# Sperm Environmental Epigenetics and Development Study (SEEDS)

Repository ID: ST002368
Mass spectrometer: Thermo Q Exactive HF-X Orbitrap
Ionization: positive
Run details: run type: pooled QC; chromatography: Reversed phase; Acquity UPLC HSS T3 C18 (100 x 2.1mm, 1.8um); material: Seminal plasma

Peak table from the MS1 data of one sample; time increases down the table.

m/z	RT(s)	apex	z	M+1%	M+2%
150.9689	4	1.6e7	-	-	-
164.9846	4	2.9e6	-	-	-
187.0082	4	1.8e6	-	-	-
118.1227	5	1.5e7	-	-	-
104.1071	5	3.9e6	-	-	-
84.0445	7	2.1e6	-	-	-
102.0915	7	1.6e6	-	-	-
139.9768	7	1.2e6	-	-	-
90.9478	8	7.8e6	1	3	-
135.9455	8	4.9e6	-	-	-
87.0805	8	4.6e6	-	-	-
164.9482	8	4.2e6	-	-	-
153.9560	8	3.3e6	-	-	-
227.9383	8	2.5e6	-	-	-
90.0914	8	2.3e6	-	-	-
213.9227	8	2.2e6	-	-	-
163.9404	8	1.9e6	-	-	-
81.0700	8	1.8e6	-	-	-
99.0418	8	1.4e6	-	-	-
158.9769	8	1.1e6	-	-	-
102.9703	10	2.2e7	-	-	-
91.0391	10	9.1e6	-	-	-
172.9925	10	4.5e6	-	-	-
83.0216	10	3.6e6	-	-	-
101.0962	10	3.0e6	-	-	-
225.0429	10	1.8e6	-	-	-
119.1261	10	1.3e6	-	-	-
89.0598	10	1.0e6	-	-	-
136.9533	11	2.2e7	1	2	-
99.0805	11	5.7e6	-	-	-
191.9721	11	2.5e6	-	-	-
97.0077	11	1.5e6	-	-	-
85.0285	11	1.2e6	-	-	-
136.9533	16	2.1e7	-	-	-
178.9638	16	1.6e6	-	-	-
90.9767	16	1.5e6	-	-	-
120.9810	19	1.3e7	-	-	-
73.0649	20	1.1e7	-	-	-
174.1364	27	2.8e7	2	20	-
183.6433	27	5.9e6	-	-	-
165.1311	27	2.6e6	-	-	-
190.1312	27	1.7e6	-	-	-
156.1259	27	1.0e6	-	-	-
141.1387	28	1.8e7	1	10	-
287.1753	28	1.6e7	-	-	-
71.5747	28	1.4e7	-	-	-
186.1966	28	1.3e7	1	11	-
70.0652	28	9.3e6	-	-	-
259.2492	28	5.9e6	-	-	-
147.1623	28	5.2e6	-	-	-
168.1363	28	5.1e6	-	-	-
130.1284	28	4.5e6	-	-	-
365.2758	28	4.5e6	-	-	-
98.0965	28	4.4e6	-	-	-
103.1154	28	3.7e6	-	-	-
159.1311	28	3.3e6	-	-	-
130.1358	28	3.1e6	-	-	-
138.1258	28	2.7e6	-	-	-
110.0965	28	2.7e6	-	-	-
158.1653	28	2.4e6	-	-	-
80.0879	28	2.3e6	-	-	-
169.1700	28	2.3e6	-	-	-
172.1809	28	2.3e6	-	-	-
86.0965	28	2.2e6	-	-	-
176.0918	28	1.5e6	-	-	-
82.0652	28	1.3e6	-	-	-
347.2651	28	1.3e6	-	-	-
313.1387	29	2.1e7	-	-	-
315.1375	29	1.5e7	-	-	-
134.0704	29	1.4e7	-	-	-
159.6287	29	3.2e6	-	-	-
197.1209	29	1.2e6	-	-	-
234.9612	30	2.7e7	1	11	15
126.9369	30	2.6e7	-	-	-
214.9176	30	2.5e7	-	-	-
160.9600	30	2.3e7	1	18	70
256.8946	30	2.3e7	-	-	-
200.9731	30	2.2e7	-	-	-
240.9171	30	2.2e7	-	-	-
106.9633	30	2.2e7	-	-	-
142.9495	30	2.1e7	1	13	-
232.9993	30	2.0e7	1	23	22
162.9914	30	1.9e7	-	-	-
114.9877	30	1.9e7	-	-	-
125.0115	30	1.8e7	-	-	-
258.9277	30	1.7e7	-	-	-
138.9915	30	1.6e7	-	-	-
242.9142	30	1.5e7	-	-	-
124.0148	30	1.4e7	1	8	-
145.0347	30	1.3e7	-	-	-
128.9338	30	1.3e7	1	16	72
230.9663	30	1.3e7	-	-	-
198.9401	30	1.3e7	-	-	-
166.6365	30	1.3e7	2	14	-
161.0122	30	1.2e7	-	-	-
166.9864	30	1.2e7	-	-	-
171.1003	30	1.2e7	-	-	-
156.5927	30	1.1e7	2	26	-
258.8915	30	1.1e7	-	-	-
165.0245	30	1.1e7	-	-	-
